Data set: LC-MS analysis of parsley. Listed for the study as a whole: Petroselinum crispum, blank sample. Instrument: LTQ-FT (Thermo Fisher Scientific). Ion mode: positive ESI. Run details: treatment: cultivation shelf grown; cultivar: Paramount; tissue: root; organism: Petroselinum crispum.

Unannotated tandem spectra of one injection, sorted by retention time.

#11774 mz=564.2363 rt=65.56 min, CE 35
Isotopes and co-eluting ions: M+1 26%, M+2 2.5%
417.2805; 100 | 435.2211; 19 | 489.3786; 6 |
332.1826; 6 | 291.2476; 3 | 546.2318; 3 |
520.4722; 2

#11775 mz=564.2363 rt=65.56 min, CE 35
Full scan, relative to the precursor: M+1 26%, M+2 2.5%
418.3165; 100 | 419.2717; 60 | 548.3886; 46 |
437.2903; 37 | 420.2615; 28 | 417.2894; 26 |
491.3339; 21 | 436.3597; 20 | 259.2626; 19 |
291.2504; 15 | 367.2629; 12 | 435.4599; 10 |
388.4069; 7 | 463.3951; 7 | 184.1109; 7 |
549.3287; 5 | 387.7330; 5 | 334.2653; 5 |
490.3013; 5 | 547.6268; 5 | 473.4221; 5 |
273.1720; 5 | 333.1909; 4 | 404.2512; 4 |
520.2983; 4 | 316.3463; 4 | 179.0404; 4 |
401.4399; 3 | 221.1165; 3 | 339.3518; 3 |
249.1434; 3 | 305.2765; 3 | 271.1030; 3 |
331.9442; 2 | 402.2937; 2 | 530.5178; 2

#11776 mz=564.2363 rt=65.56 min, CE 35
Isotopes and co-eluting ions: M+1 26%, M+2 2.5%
417.2847; 100 | 418.2905; 26 | 435.2697; 22 |
489.2882; 5 | 436.2833; 5 | 332.1525; 5 |
291.2076; 3 | 490.3355; 3 | 546.2367; 2

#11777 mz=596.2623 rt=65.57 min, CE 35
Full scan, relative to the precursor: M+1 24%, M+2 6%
564.3948; 100 | 435.2872; 20 | 489.2355; 18 |
546.4186; 12 | 339.2479; 10 | 518.3995; 7 |
461.2902; 5 | 578.3846; 4 | 365.1936; 4 |
289.1201; 3 | 577.4487; 3 | 417.3051; 3

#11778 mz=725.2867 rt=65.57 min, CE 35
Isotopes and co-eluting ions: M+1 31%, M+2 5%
596.3569; 100 | 578.3467; 48 | 449.3250; 19 |
320.1744; 14 | 277.2437; 9 | 707.3990; 5 |
303.2357; 4 | 431.3488; 3 | 533.5284; 2

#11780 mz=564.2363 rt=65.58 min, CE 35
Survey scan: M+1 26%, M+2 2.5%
417.2776; 100 | 435.1917; 19 | 489.3600; 6 |
332.1662; 5 | 291.2812; 2

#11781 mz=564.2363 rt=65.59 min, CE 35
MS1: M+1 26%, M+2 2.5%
418.3179; 100 | 419.3253; 58 | 548.3668; 53 |
437.2916; 40 | 417.2511; 28 | 420.3005; 27 |
491.2850; 27 | 436.3384; 24 | 259.2630; 20 |
291.1439; 15 | 367.3267; 14 | 388.3110; 13 |
463.4073; 9 | 184.1339; 9 | 490.3547; 9 |
334.2720; 8 | 547.5131; 6 | 333.1497; 6 |
401.4048; 5 | 549.4258; 5 | 273.2166; 4 |
387.4294; 4 | 221.0163; 4 | 275.1669; 4 |
339.3838; 4 | 332.3165; 4 | 473.3372; 3 |
316.2709; 3 | 402.3664; 3 | 404.3545; 3 |
362.3448; 3 | 274.1037; 3 | 522.4335; 2 |
520.2718; 2 | 279.2708; 2 | 521.3810; 2

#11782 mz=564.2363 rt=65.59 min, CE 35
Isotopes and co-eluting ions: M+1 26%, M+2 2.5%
417.2979; 100 | 418.2902; 29 | 435.1923; 25 |
332.1644; 6 | 489.2496; 6 | 436.2620; 5 |
291.2313; 3

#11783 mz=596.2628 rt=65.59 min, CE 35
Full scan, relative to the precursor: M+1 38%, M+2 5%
564.3293; 100 | 489.2578; 21 | 435.3466; 19 |
546.3460; 11 | 339.3238; 10 | 461.2366; 6 |
518.3629; 6 | 578.5174; 5 | 417.3063; 4 |
289.2272; 4 | 365.3427; 3 | 521.3515; 3 |
577.3676; 3 | 467.3219; 2

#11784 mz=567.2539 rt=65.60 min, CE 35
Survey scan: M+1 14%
420.2794; 100 | 548.3867; 100 | 419.3055; 98 |
437.2810; 78 | 549.3828; 60 | 491.3115; 44 |
367.2439; 32 | 259.2216; 30 | 388.2547; 30 |
291.2152; 28 | 438.3073; 24 | 184.1274; 20 |
463.3073; 19 | 421.2807; 15 | 492.3887; 13 |
334.1624; 13 | 401.3143; 11 | 402.3473; 10 |
275.2371; 9 | 273.1465; 9 | 417.3980; 8 |
221.0868; 8 | 316.3170; 7 | 404.3401; 7 |
436.3428; 7 | 292.2896; 6 | 368.3019; 6 |
260.2590; 6 | 389.3309; 6 | 274.1943; 6 |
520.3658; 5 | 464.2299; 5 | 283.2025; 4 |
473.3898; 4 | 530.4701; 4 | 339.2646; 4

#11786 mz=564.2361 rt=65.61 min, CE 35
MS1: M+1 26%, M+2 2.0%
417.2806; 100 | 435.2681; 19 | 489.3616; 8 |
332.2153; 6 | 291.2744; 3 | 546.4360; 2

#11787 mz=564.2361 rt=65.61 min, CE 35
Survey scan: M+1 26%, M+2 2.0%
418.3143; 100 | 419.2966; 71 | 548.3688; 58 |
437.3613; 49 | 417.4018; 39 | 420.2805; 36 |
491.3606; 27 | 436.1903; 24 | 291.1504; 22 |
259.2317; 19 | 367.3184; 16 | 388.4303; 13 |
490.3604; 12 | 463.3713; 10 | 184.0486; 9 |
435.2441; 8 | 334.1368; 7 | 547.3564; 6 |
273.2278; 6 | 401.2556; 6 | 549.4013; 6 |
333.2247; 5 | 520.2842; 5 | 530.4306; 5 |
404.3931; 5 | 221.0694; 5 | 316.2771; 4 |
332.2315; 4 | 473.4846; 4 | 308.2473; 3 |
274.2121; 3 | 521.4308; 3 | 402.3125; 3 |
292.2424; 2 | 425.2027; 2 | 279.3011; 2

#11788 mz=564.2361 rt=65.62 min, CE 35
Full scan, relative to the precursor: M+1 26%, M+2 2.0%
417.3242; 100 | 418.2708; 28 | 435.2632; 21 |
489.2902; 7 | 332.1869; 6 | 436.3533; 4 |
546.4252; 3 | 291.2623; 2 | 490.3060; 2

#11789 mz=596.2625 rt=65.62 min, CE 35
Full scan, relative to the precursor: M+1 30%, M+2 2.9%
564.2806; 100 | 489.2917; 23 | 435.2974; 23 |
546.3474; 12 | 339.2569; 9 | 518.3677; 7 |
578.3509; 6 | 461.2195; 5 | 365.3181; 5 |
467.1933; 4 | 289.1904; 4 | 577.3489; 4 |
417.3242; 3 | 520.6183; 2 | 536.3787; 2

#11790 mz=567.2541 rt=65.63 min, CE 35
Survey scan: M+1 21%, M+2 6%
548.3812; 100 | 420.2421; 88 | 419.3143; 84 |
437.2445; 69 | 549.3480; 55 | 491.3024; 33 |
259.1846; 29 | 367.2330; 29 | 388.2051; 25 |
291.2123; 25 | 463.2505; 18 | 421.3613; 17 |
184.0363; 15 | 438.4175; 15 | 418.3541; 12 |
492.4258; 11 | 402.3929; 9 | 275.2836; 8 |
221.0815; 8 | 401.4086; 7 | 273.2271; 7 |
334.2693; 7 | 292.2413; 6 | 473.3123; 6 |
389.2514; 6 | 274.2012; 6 | 260.2672; 5 |
368.3578; 5 | 474.3987; 5 | 520.2880; 5 |
550.4424; 4 | 316.3054; 4 | 417.3002; 4 |
279.2106; 4 | 339.3127; 4 | 522.4413; 4

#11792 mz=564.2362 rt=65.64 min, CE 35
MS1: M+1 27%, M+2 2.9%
417.3001; 100 | 435.2066; 22 | 489.3568; 9 |
332.2234; 6 | 546.3027; 3 | 291.1764; 2

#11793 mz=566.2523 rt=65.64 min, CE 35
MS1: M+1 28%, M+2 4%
418.2870; 100 | 548.3008; 67 | 419.2630; 55 |
437.3009; 48 | 417.3395; 28 | 420.2512; 27 |
491.2973; 26 | 291.1659; 20 | 436.2748; 16 |
367.3488; 14 | 490.2834; 13 | 388.3549; 12 |
435.3429; 10 | 184.0626; 10 | 463.2894; 10 |
273.1514; 7 | 549.3828; 6 | 404.3220; 6 |
401.3525; 6 | 258.7293; 5 | 333.2463; 5 |
334.1727; 5 | 473.4114; 4 | 179.0923; 4 |
221.1436; 4 | 271.1939; 4 | 520.3289; 4 |
316.3600; 4 | 275.1740; 4 | 332.0829; 3 |
402.4308; 3 | 274.0938; 3 | 521.4101; 3 |
292.2380; 3 | 339.2707; 2 | 387.3465; 2

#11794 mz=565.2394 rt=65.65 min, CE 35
417.3003; 100 | 418.3023; 28 | 435.2170; 24 |
489.2582; 6 | 332.1577; 6 | 436.3133; 5 |
490.3900; 3 | 291.2949; 3 | 546.3101; 2 |
271.1883; 2

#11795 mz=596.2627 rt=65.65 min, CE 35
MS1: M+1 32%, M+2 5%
564.2674; 100 | 489.2069; 21 | 435.2494; 20 |
546.3862; 11 | 339.2347; 7 | 518.3875; 7 |
577.3427; 6 | 461.2969; 5 | 578.3615; 5 |
417.4090; 4 | 289.1385; 3 | 365.3181; 3 |
521.3444; 3 | 467.3297; 3

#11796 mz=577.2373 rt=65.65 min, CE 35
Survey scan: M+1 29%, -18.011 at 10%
559.3137; 100 | 401.2651; 90 | 403.4031; 24 |
541.3178; 20 | 407.2547; 12 | 389.1927; 11 |
542.3055; 9 | 402.3458; 9 | 448.1460; 8 |
431.3438; 8 | 560.4005; 7 | 359.0912; 6 |
531.3501; 5 | 430.2784; 5 | 523.2076; 4 |
513.3657; 4 | 532.3624; 3 | 496.5553; 3 |
371.2424; 2 | 290.2827; 2 | 514.3820; 2 |
429.1732; 2

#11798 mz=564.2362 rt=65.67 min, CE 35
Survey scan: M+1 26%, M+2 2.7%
417.2872; 100 | 435.2766; 22 | 489.3575; 11 |
332.2166; 5 | 291.3094; 3 | 546.2984; 2 |
520.3970; 2

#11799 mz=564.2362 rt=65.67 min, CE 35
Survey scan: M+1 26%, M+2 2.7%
418.3271; 100 | 419.3175; 68 | 548.3809; 64 |
437.3914; 43 | 420.3340; 42 | 417.3741; 35 |
491.2756; 26 | 291.1989; 24 | 436.3804; 24 |
259.2820; 20 | 367.2876; 18 | 388.1154; 18 |
547.6586; 13 | 490.3154; 11 | 184.0254; 10 |
463.2330; 9 | 435.4013; 9 | 273.2090; 8 |
549.4300; 8 | 401.3479; 8 | 334.3289; 8 |
271.1538; 7 | 473.3305; 7 | 333.1907; 6 |
404.3764; 5 | 530.4176; 5 | 274.2743; 5 |
179.1027; 4 | 433.0482; 4 | 316.2917; 4 |
275.1797; 4 | 520.3544; 4 | 402.3718; 4 |
332.4066; 4 | 341.3273; 4 | 386.3425; 3

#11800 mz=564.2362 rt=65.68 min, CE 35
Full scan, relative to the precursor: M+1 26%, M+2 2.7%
417.2906; 100 | 418.3052; 25 | 435.2206; 23 |
489.3061; 9 | 332.1766; 7 | 436.2559; 5 |
271.1162; 4 | 490.3803; 3 | 291.2806; 2 |
546.3039; 2

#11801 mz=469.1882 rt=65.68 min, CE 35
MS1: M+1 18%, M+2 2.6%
261.1891; 100 | 293.1313; 8 | 451.3947; 3 |
450.3805; 3 | 383.1607; 2

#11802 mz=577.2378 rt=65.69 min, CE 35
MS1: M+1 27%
559.2839; 100 | 401.2544; 88 | 403.3394; 17 |
541.3384; 17 | 407.2812; 12 | 402.2809; 10 |
542.3601; 9 | 430.7731; 9 | 560.3500; 8 |
448.3217; 7 | 389.2072; 7 | 531.2140; 7 |
359.2553; 6 | 523.3354; 5 | 513.2546; 5 |
431.4586; 3 | 371.2469; 3 | 413.2659; 2 |
496.4965; 2 | 424.9792; 2 | 278.2067; 2 |
514.5560; 2 | 505.3766; 2 | 290.2585; 2 |
524.3596; 2

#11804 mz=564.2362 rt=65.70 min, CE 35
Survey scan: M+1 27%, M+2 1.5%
417.2966; 100 | 435.3199; 18 | 489.3401; 13 |
332.2130; 7 | 546.3631; 3 | 520.4525; 3 |
434.7107; 2 | 291.2543; 2

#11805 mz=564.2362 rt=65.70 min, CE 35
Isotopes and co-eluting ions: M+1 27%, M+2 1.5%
418.3295; 100 | 548.3586; 94 | 419.2902; 73 |
420.2368; 43 | 437.2695; 40 | 417.3156; 31 |
491.3060; 31 | 436.4000; 25 | 291.2043; 22 |
259.2849; 21 | 490.2562; 19 | 388.3536; 17 |
367.3148; 15 | 463.2783; 13 | 401.3126; 11 |
183.9940; 10 | 473.3342; 9 | 333.2355; 9 |
273.1072; 9 | 271.0781; 9 | 549.3973; 8 |
435.3679; 7 | 547.3401; 7 | 404.3928; 7 |
334.2539; 6 | 275.2641; 6 | 221.0029; 5 |
339.2617; 5 | 274.2512; 4 | 316.2809; 4 |
305.2805; 4 | 520.6039; 4 | 521.4458; 4 |
433.2302; 4 | 272.1531; 3 | 402.3561; 3

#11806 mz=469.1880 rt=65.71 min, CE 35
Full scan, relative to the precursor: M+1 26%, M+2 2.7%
261.1671; 100 | 293.2000; 8 | 233.2479; 4 |
450.3866; 3 | 451.2804; 3 | 243.2244; 2 |
383.1220; 2

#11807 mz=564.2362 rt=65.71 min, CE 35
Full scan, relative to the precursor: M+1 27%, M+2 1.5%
417.2945; 100 | 418.2720; 28 | 435.2078; 23 |
489.2850; 15 | 271.1190; 7 | 436.2556; 6 |
332.1738; 6 | 490.3069; 6 | 433.1467; 3 |
520.3315; 3 | 291.2108; 3 | 546.3881; 3

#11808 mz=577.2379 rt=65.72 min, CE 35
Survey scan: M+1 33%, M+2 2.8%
401.2626; 100 | 559.3343; 93 | 541.2538; 18 |
403.3587; 17 | 407.2678; 14 | 389.1837; 10 |
402.2971; 9 | 560.4036; 9 | 359.2250; 9 |
558.6827; 9 | 431.1802; 8 | 531.3475; 8 |
542.3423; 7 | 448.2841; 6 | 523.1453; 6 |
513.1888; 5 | 430.2722; 5 | 371.2552; 4 |
514.4186; 3 | 532.2606; 3 | 384.2570; 2 |
272.1913; 2 | 290.2432; 2 | 495.1422; 2 |
413.2767; 2

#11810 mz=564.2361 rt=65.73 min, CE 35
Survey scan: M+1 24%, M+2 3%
417.2562; 100 | 435.2399; 20 | 489.2798; 19 |
332.2519; 7 | 520.4583; 4 | 546.3286; 3 |
291.2686; 3

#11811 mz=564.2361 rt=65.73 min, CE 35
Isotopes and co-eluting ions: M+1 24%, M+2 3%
548.2332; 100 | 418.2986; 83 | 419.3066; 69 |
437.2540; 45 | 420.3168; 36 | 491.2866; 32 |
417.2822; 25 | 436.2205; 23 | 291.2140; 21 |
259.2018; 20 | 490.3409; 19 | 367.2581; 15 |
404.3446; 14 | 388.2850; 13 | 401.2537; 12 |
184.1080; 11 | 463.3258; 10 | 271.1180; 9 |
316.2312; 7 | 273.2612; 7 | 473.2347; 7 |
549.3447; 6 | 275.2438; 6 | 333.1219; 6 |
435.1628; 6 | 179.1018; 5 | 520.5064; 5 |
521.5076; 5 | 221.1259; 5 | 334.2841; 5 |
341.2334; 4 | 272.1052; 4 | 402.2639; 4 |
339.3561; 3 | 433.1809; 3 | 530.4929; 3

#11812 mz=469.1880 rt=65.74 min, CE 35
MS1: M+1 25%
261.1889; 100 | 293.1526; 8 | 233.2313; 3 |
243.2153; 2 | 450.3418; 2 | 383.1777; 2 |
177.0877; 2

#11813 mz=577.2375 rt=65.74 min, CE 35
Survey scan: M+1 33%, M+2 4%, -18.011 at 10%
559.2950; 100 | 401.3127; 86 | 541.3099; 19 |
403.4113; 17 | 407.3262; 12 | 402.3080; 9 |
542.4537; 9 | 431.2325; 8 | 359.2935; 7 |
560.3651; 5 | 389.2659; 5 | 448.2686; 5 |
430.1776; 5 | 531.2665; 5 | 514.3716; 4 |
513.4009; 4 | 272.2234; 4 | 524.3724; 3 |
523.3327; 3 | 373.3707; 2 | 371.2087; 2 |
413.3548; 2 | 365.1436; 2 | 496.4183; 2

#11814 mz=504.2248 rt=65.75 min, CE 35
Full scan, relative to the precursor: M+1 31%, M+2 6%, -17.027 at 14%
469.1866; 100 | 487.2495; 25 | 486.4584; 24 |
279.2769; 12 | 485.4034; 10 | 261.1669; 8 |
467.8195; 7 | 309.3480; 6 | 466.3829; 5 |
451.1061; 5 | 308.1625; 4 | 365.3369; 4 |
428.9058; 4 | 430.8600; 4 | 178.9649; 4 |
383.0954; 3 | 353.0591; 3 | 430.1270; 3 |
445.2135; 3 | 489.0644; 3 | 494.7926; 3 |
259.2845; 3 | 310.8401; 3 | 439.6661; 3 |
357.3103; 2 | 476.2690; 2 | 330.2190; 2 |
385.1180; 2 | 475.4381; 2 | 454.0475; 2 |
457.5334; 2

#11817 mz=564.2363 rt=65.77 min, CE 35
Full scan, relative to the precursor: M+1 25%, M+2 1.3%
548.2617; 100 | 418.2847; 74 | 419.3237; 61 |
420.2866; 33 | 437.2725; 32 | 491.3063; 27 |
490.2684; 23 | 291.2090; 18 | 417.3146; 17 |
436.2737; 16 | 367.2186; 15 | 259.3061; 14 |
401.3372; 13 | 404.2381; 11 | 388.3790; 10 |
271.2466; 10 | 473.3356; 9 | 275.2640; 8 |
273.1542; 8 | 463.3370; 7 | 521.3695; 7 |
179.0526; 6 | 549.2816; 6 | 184.0923; 6 |
316.3851; 6 | 520.3155; 5 | 435.3031; 5 |
433.1956; 5 | 221.1866; 5 | 274.1235; 5 |
402.2620; 5 | 530.2814; 5 | 272.1218; 4 |
489.2105; 4 | 333.1531; 4 | 434.1904; 4

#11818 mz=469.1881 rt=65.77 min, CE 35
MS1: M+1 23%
261.1679; 100 | 293.2233; 8 | 233.1971; 4 |
451.3380; 2 | 383.2226; 2

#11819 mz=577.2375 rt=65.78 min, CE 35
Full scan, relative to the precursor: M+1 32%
559.3638; 100 | 401.2245; 98 | 403.3077; 25 |
541.3727; 18 | 407.2859; 17 | 402.2946; 10 |
431.3591; 9 | 389.1591; 9 | 448.1861; 8 |
531.3495; 7 | 359.1970; 7 | 542.3561; 7 |
560.3538; 7 | 430.2236; 6 | 523.2999; 5 |
513.3633; 5 | 413.2614; 4 | 371.1661; 3 |
558.3627; 3 | 290.2595; 3 | 524.1927; 2 |
532.2589; 2

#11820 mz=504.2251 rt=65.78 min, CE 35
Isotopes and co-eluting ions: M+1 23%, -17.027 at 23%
469.1011; 100 | 487.3068; 26 | 279.1866; 9 |
261.2163; 8 | 430.4477; 7 | 485.6971; 7 |
383.0339; 5 | 385.1750; 5 | 467.4400; 4 |
387.8587; 4 | 392.7599; 4 | 337.3173; 4 |
404.7284; 4 | 425.1172; 4 | 311.3049; 3 |
243.2155; 3 | 458.3821; 3 | 373.8544; 3 |
243.9263; 3 | 487.9560; 3 | 429.8058; 3 |
357.2781; 3 | 441.2564; 3 | 179.2203; 2 |
343.2169; 2 | 431.6602; 2

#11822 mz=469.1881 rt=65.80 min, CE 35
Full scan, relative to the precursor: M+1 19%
261.1532; 100 | 293.2595; 8 | 233.1920; 5 |
451.2648; 3 | 243.2139; 3 | 450.3253; 2
